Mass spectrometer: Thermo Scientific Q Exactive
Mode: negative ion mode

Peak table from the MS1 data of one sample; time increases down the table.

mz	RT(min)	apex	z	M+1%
354.133	2.97	9.9e4	-	-
862.555	2.97	9.6e4	-	-
934.535	2.97	9.0e4	-	-
228.044	2.97	8.8e4	-	-
311.150	2.97	8.6e4	-	-
228.204	2.97	8.6e4	-	-
663.291	2.97	2.5e5	-	-
257.175	2.97	1.8e5	-	-
329.233	2.97	1.2e5	-	-
528.308	2.97	1.2e5	-	-
580.321	2.97	1.2e5	-	-
723.401	2.97	1.1e5	-	-
427.170	2.97	1.1e5	-	-
344.150	2.97	8.9e4	-	-
931.517	2.97	8.7e4	-	-
580.361	2.98	6.4e5	1	33
568.267	2.98	4.5e5	1	32
595.288	2.98	3.4e5	1	34
632.300	2.98	2.5e5	-	-
285.207	2.98	2.4e5	-	-
643.288	2.98	2.3e5	1	43
571.288	2.98	2.2e5	-	-
603.306	2.98	1.9e5	-	-
634.316	2.98	1.3e5	-	-
814.516	2.98	1.3e5	-	-
431.228	2.98	1.2e5	-	-
597.303	2.98	1.2e5	-	-
598.371	2.98	1.1e5	-	-
278.152	2.98	1.1e5	-	-
390.537	2.98	1.1e5	-	-
680.413	2.98	1.1e5	-	-
317.161	2.98	1.0e5	-	-
228.160	2.98	9.8e4	-	-
479.297	2.98	9.3e4	-	-
585.385	2.98	9.0e4	-	-
214.181	2.98	8.8e4	-	-
174.056	2.98	3.6e5	-	-
544.267	2.98	3.3e5	1	37
888.570	2.98	2.8e5	1	53
568.361	2.98	2.7e5	1	48
243.179	2.98	1.9e5	-	-
99.008	2.98	1.7e5	-	-
340.173	2.98	1.7e5	-	-
628.361	2.98	1.5e5	-	-
498.263	2.98	1.4e5	-	-
681.353	2.98	1.0e5	-	-
912.569	2.98	1.0e5	-	-
496.267	2.98	9.9e4	-	-
315.181	2.98	9.3e4	-	-
243.160	2.98	9.1e4	-	-
283.415	2.98	9.0e4	-	-
273.171	2.98	8.7e4	-	-
476.277	2.99	5.8e5	1	26
556.321	2.99	4.4e5	1	35
464.301	2.99	3.0e5	1	29
838.559	2.99	2.3e5	1	51
662.278	2.99	2.3e5	-	-
604.323	2.99	2.2e5	-	-
581.301	2.99	2.0e5	-	-
793.533	2.99	1.8e5	-	-
933.531	2.99	1.6e5	-	-
285.126	2.99	1.5e5	-	-
604.298	2.99	1.4e5	-	-
935.545	2.99	1.2e5	-	-
417.055	2.99	1.1e5	-	-
245.139	2.99	9.0e4	-	-
393.044	2.99	8.7e4	-	-
664.293	2.99	8.6e4	-	-
540.330	2.99	8.3e4	-	-
856.569	2.99	8.0e4	-	-
271.191	2.99	7.9e4	-	-
584.356	2.99	6.5e5	-	-
602.303	2.99	5.1e5	-	-
818.529	2.99	3.5e5	-	-
478.294	2.99	3.0e5	-	-
627.349	2.99	2.8e5	-	-
697.355	2.99	1.9e5	-	-
462.286	2.99	1.9e5	1	36
544.317	2.99	1.3e5	-	-
949.526	2.99	1.1e5	-	-
179.038	3.00	7.0e5	-	-
255.105	3.00	1.3e5	-	-
633.303	3.00	8.9e4	-	-
360.239	3.00	1.1e5	-	-
508.340	3.01	2.5e5	1	28
585.359	3.01	1.9e5	-	-
814.558	3.01	9.4e4	-	-
840.531	3.01	5.3e5	-	-
87.045	3.01	2.9e5	-	-
819.528	3.01	1.5e5	-	-
242.103	3.01	1.0e5	-	-
255.141	3.02	2.2e5	-	-
157.087	3.02	1.9e5	-	-
146.028	3.02	1.8e5	-	-
485.091	3.02	1.0e5	-	-
319.026	3.02	1.0e5	-	-
297.134	3.02	7.9e4	-	-
143.071	3.02	1.3e5	-	-
178.051	3.02	9.9e4	-	-
94.030	3.02	9.5e4	-	-
817.533	3.03	4.8e5	-	-
792.530	3.03	4.0e5	-	-
99.008	3.03	2.9e5	-	-
117.055	3.03	1.9e5	-	-
794.528	3.03	1.3e5	-	-
169.087	3.03	1.3e5	-	-
241.108	3.03	1.2e5	-	-
303.146	3.03	1.2e5	-	-
172.098	3.04	5.0e5	-	-
131.035	3.05	1.6e5	-	-
96.960	3.05	9.8e4	-	-
171.066	3.05	9.3e4	-	-
159.102	3.05	8.6e4	-	-
398.103	3.05	7.9e4	-	-
201.802	3.05	1.8e5	-	-
158.082	3.05	1.8e5	-	-
193.815	3.05	1.0e5	-	-
333.111	3.05	8.8e4	-	-
155.865	3.06	9.2e4	-	-
73.029	3.06	7.4e5	-	-
294.032	3.06	2.3e5	-	-
389.536	3.06	2.2e5	-	-
137.035	3.06	1.1e5	-	-
417.593	3.06	8.4e4	-	-
847.561	3.06	8.3e4	-	-
134.047	3.07	6.2e5	-	-
160.842	3.07	4.2e5	-	-
162.839	3.07	3.8e5	-	-
841.534	3.07	2.5e5	-	-
515.101	3.07	1.5e5	-	-
175.001	3.07	1.4e5	-	-
164.836	3.07	1.4e5	-	-
219.106	3.07	1.1e5	-	-
296.029	3.07	8.4e4	-	-
103.040	3.07	6.1e5	-	-
96.969	3.07	6.0e5	-	-
98.024	3.07	3.9e5	-	-
185.081	3.07	1.6e5	-	-
116.972	3.07	1.5e5	-	-
286.050	3.07	1.0e5	-	-
258.055	3.08	4.9e5	-	-
75.008	3.09	5.2e5	-	-
98.967	3.09	2.6e5	-	-
173.081	3.09	8.2e4	-	-
309.043	3.09	1.7e5	-	-
255.105	3.09	1.0e5	-	-
203.092	3.09	8.9e4	-	-
147.066	3.10	5.8e5	1	8
130.087	3.10	3.4e5	-	-
173.004	3.10	3.3e5	-	-
180.077	3.10	1.7e5	-	-
119.035	3.10	9.3e4	-	-
137.024	3.11	1.1e5	-	-
254.080	3.12	1.5e5	-	-
106.041	3.12	1.5e5	-	-
95.952	3.12	8.6e4	-	-
128.035	3.12	1.0e5	-	-
341.032	3.12	1.0e5	-	-
389.530	3.13	1.6e5	-	-
100.004	3.13	2.8e5	-	-
116.071	3.13	1.6e5	-	-
86.024	3.13	1.3e5	-	-
105.989	3.13	1.1e5	-	-
111.020	3.13	1.0e5	-	-
201.025	3.13	9.6e4	-	-
242.122	3.13	9.0e4	-	-
113.022	3.14	9.3e4	-	-
260.044	3.14	1.9e5	-	-
156.990	3.14	1.7e5	-	-
389.046	3.14	1.6e5	-	-
153.868	3.14	1.5e5	-	-
305.056	3.14	1.5e5	-	-
249.027	3.15	9.3e4	-	-
173.043	3.15	1.2e5	-	-
138.019	3.16	4.9e5	1	7
204.066	3.16	4.5e5	-	-
216.051	3.16	1.9e5	-	-
110.024	3.16	9.3e4	-	-
255.365	3.16	8.1e4	-	-
224.165	3.16	2.5e5	1	17
159.056	3.16	2.2e5	-	-
389.541	3.16	1.3e5	-	-
272.034	3.16	1.2e5	-	-
226.083	3.16	8.9e4	-	-
261.054	3.17	2.2e5	-	-
239.032	3.17	1.7e5	-	-
256.039	3.17	1.4e5	-	-
169.017	3.17	1.2e5	-	-
225.051	3.17	9.1e4	-	-
273.066	3.18	2.2e5	-	-
389.531	3.18	1.1e5	-	-
149.000	3.19	1.3e5	-	-
72.009	3.19	8.6e4	-	-
142.020	3.20	9.5e4	-	-
389.040	3.20	8.8e4	-	-
154.947	3.21	8.0e4	-	-
167.020	3.21	1.2e5	-	-
389.537	3.23	1.0e5	-	-
120.016	3.25	1.1e5	-	-
842.585	3.33	4.0e5	-	-
